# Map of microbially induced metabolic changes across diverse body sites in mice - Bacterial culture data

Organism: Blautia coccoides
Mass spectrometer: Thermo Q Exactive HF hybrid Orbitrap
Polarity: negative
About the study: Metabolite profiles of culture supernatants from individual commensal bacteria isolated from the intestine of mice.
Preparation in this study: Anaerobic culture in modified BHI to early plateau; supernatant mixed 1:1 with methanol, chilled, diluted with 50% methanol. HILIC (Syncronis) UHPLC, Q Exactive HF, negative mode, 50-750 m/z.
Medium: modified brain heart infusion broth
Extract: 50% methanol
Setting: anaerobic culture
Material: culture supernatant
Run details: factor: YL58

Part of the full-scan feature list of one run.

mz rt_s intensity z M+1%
132.867 63 1.2e5 - -
171.946 64 2.4e5 1 3
111.020 66 2.6e6 1 5
186.076 66 1.5e5 1 8
105.960 70 1.3e5 - -
161.045 72 1.4e5 - -
207.050 74 1.1e5 - -
147.066 85 2.4e5 1 6
312.835 85 1.8e5 1 2
158.045 88 1.4e5 1 6
343.138 90 4.6e5 1 17
183.933 95 1.2e5 1 3
116.920 96 4.8e5 - -
117.919 96 1.1e5 - -
131.034 98 1.1e6 1 6
172.097 98 2.3e5 1 7
169.991 99 6.4e5 1 6
126.001 99 5.5e5 1 5
84.009 99 1.4e5 1 3
158.082 100 2.0e5 1 5
128.017 101 3.5e5 1 4
116.995 102 1.2e5 - -
117.042 103 1.9e5 - -
117.042 103 1.8e5 - -
116.995 105 3.0e5 - -
99.925 105 1.4e5 1 4
116.995 105 2.6e5 - -
105.989 105 1.8e5 - -
117.042 106 3.5e5 1 5
116.995 107 3.7e5 1 4
117.043 108 3.2e5 1 4
117.042 108 3.5e5 1 4
273.001 110 1.4e5 - -
216.943 110 5.5e6 1 4
257.027 110 7.3e5 - -
217.944 110 6.0e5 - -
214.949 110 2.7e5 1 5
199.941 110 1.2e5 1 7
117.019 111 6.5e7 1 4
99.008 111 1.4e6 1 4
99.925 111 1.2e5 - -
73.029 111 3.6e6 1 3
126.904 112 4.6e5 - -
116.995 113 3.8e5 - -
117.042 114 2.8e5 - -
135.970 115 6.3e5 1 2
116.995 116 2.6e5 - -
235.917 116 1.3e5 1 4
298.942 116 1.9e5 1 6
116.995 118 2.0e5 - -
99.925 118 1.4e5 1 4
117.042 119 1.4e5 - -
178.050 121 1.8e5 1 8
195.050 129 1.1e5 1 7
218.959 138 1.2e5 1 5
119.034 139 2.6e6 1 0
225.087 140 2.4e6 1 11
241.118 140 9.0e5 - -
242.122 143 1.1e5 1 5
129.019 153 4.4e5 1 5
85.029 153 3.1e5 1 4
130.050 162 3.2e5 - -
190.054 162 1.4e5 1 7
227.103 163 4.3e5 1 10
122.024 174 3.9e5 1 6
228.033 174 2.1e5 1 11
259.075 174 1.4e5 1 11
328.077 192 4.1e5 1 11
83.025 192 1.5e5 1 2
227.103 193 7.5e5 1 10
84.009 193 6.7e5 1 2
131.071 193 6.3e5 1 7
183.933 193 5.8e5 1 3
117.055 194 2.2e5 1 4
111.020 194 1.3e5 - -
134.894 194 7.5e5 - -
136.891 194 2.3e5 - -
243.061 195 1.3e6 1 10
289.066 195 8.0e5 1 10
279.038 195 1.7e5 1 8
115.920 196 3.8e6 - -
116.920 196 4.1e5 1 7
200.858 196 2.7e5 - -
258.097 196 2.4e5 1 10
113.926 196 2.1e5 - -
102.932 196 1.6e5 - -
234.819 196 1.2e5 - -
114.019 201 5.4e5 1 4
225.087 202 1.3e6 1 11
211.071 202 1.1e6 1 9
275.103 204 1.6e5 1 12
118.004 204 1.2e5 1 4
213.087 206 4.2e5 1 8
90.009 207 2.8e5 1 3
105.960 208 4.9e5 - -
126.904 210 4.5e5 - -
244.081 211 6.7e5 1 11
200.092 211 1.9e5 1 7
105.989 213 4.7e5 - -
261.087 214 3.3e5 1 11
85.999 218 1.4e5 - -
187.006 220 2.4e5 1 6
199.072 221 3.1e6 1 8
315.118 221 7.9e5 1 13
130.087 221 5.2e5 1 5
173.092 221 3.4e5 1 6
151.025 223 3.7e6 1 6
179.055 223 5.8e5 1 6
215.032 224 1.5e5 - -
162.022 225 2.3e5 1 5
225.061 225 1.8e5 - -
269.087 225 1.8e5 1 9
264.071 225 1.7e5 - -
75.008 228 2.3e5 - -
161.045 228 1.6e5 1 6
137.035 231 6.2e5 1 6
148.007 231 2.4e5 1 3
116.071 232 1.7e5 1 5
210.088 234 2.8e5 - -
149.045 234 2.6e5 1 5
220.813 234 2.3e5 - -
135.970 235 2.6e5 - -
158.900 236 1.1e5 - -
57.975 236 2.1e6 1 1
157.900 236 1.0e6 1 1
264.829 236 6.6e5 1 3
287.835 236 5.5e5 1 3
241.822 236 4.0e5 1 2
199.880 236 2.3e5 - -
178.880 237 1.4e6 1 2
192.033 238 1.1e6 1 6
172.061 239 1.9e5 1 5
157.011 240 1.8e5 - -
89.024 241 4.5e6 1 3
101.024 241 1.6e5 1 4
247.809 241 1.6e5 - -
155.874 241 1.3e5 - -
316.738 241 1.7e5 - -
171.946 241 1.5e5 - -
188.949 241 1.4e5 1 3
295.092 241 1.3e5 1 14
197.807 242 6.8e5 - -
173.056 242 6.1e5 1 6
243.967 242 5.9e5 1 6
99.925 242 4.8e5 - -
249.087 242 1.5e5 1 3
274.119 242 1.5e5 1 12
216.050 243 6.4e5 1 8
164.071 243 2.6e5 1 7
207.077 243 2.4e5 1 10
227.103 245 1.2e5 1 9
119.976 246 2.5e5 - -
115.003 248 8.4e5 1 4
241.082 248 3.2e5 1 9
354.202 248 1.9e5 1 15
71.014 248 1.4e5 - -
57.975 249 1.3e6 - -
178.880 249 9.6e5 - -
180.878 249 4.4e5 - -
185.056 252 1.2e6 1 7
157.900 252 6.6e5 1 1
211.072 252 3.9e5 1 7
57.975 254 2.0e6 1 1
264.829 254 6.5e5 1 3
287.835 254 5.2e5 1 4
199.880 254 2.1e5 - -
241.822 256 4.4e5 1 2
340.186 256 2.9e5 1 15
218.816 257 2.9e5 - -
220.813 257 2.7e5 - -
151.025 259 3.8e5 1 4
137.035 261 4.2e6 1 6
93.045 261 1.1e6 1 5
243.967 261 5.8e5 1 5
134.894 261 2.8e5 - -
312.094 261 2.3e5 1 11
116.928 262 6.8e5 - -
119.976 262 3.7e5 1 2
229.082 263 1.8e6 1 10
192.033 266 1.8e6 1 7
178.880 266 4.5e5 1 2
114.056 266 1.5e5 1 4
135.031 267 8.9e5 1 5
326.171 268 6.8e5 1 15
242.122 269 2.3e5 - -
194.102 269 1.6e5 1 7
409.244 269 1.4e5 1 20
159.029 270 3.9e5 1 5
155.874 270 1.7e5 - -
276.098 270 1.7e5 1 12
190.928 273 3.6e5 - -
146.938 273 3.0e5 - -
170.056 273 2.1e5 1 5
214.082 273 1.4e5 1 8
291.097 274 2.1e5 1 13
241.082 274 1.7e5 1 9
173.056 275 1.1e5 1 6
241.118 276 7.4e6 1 12
326.134 276 4.0e5 1 16
483.244 276 3.9e5 1 21
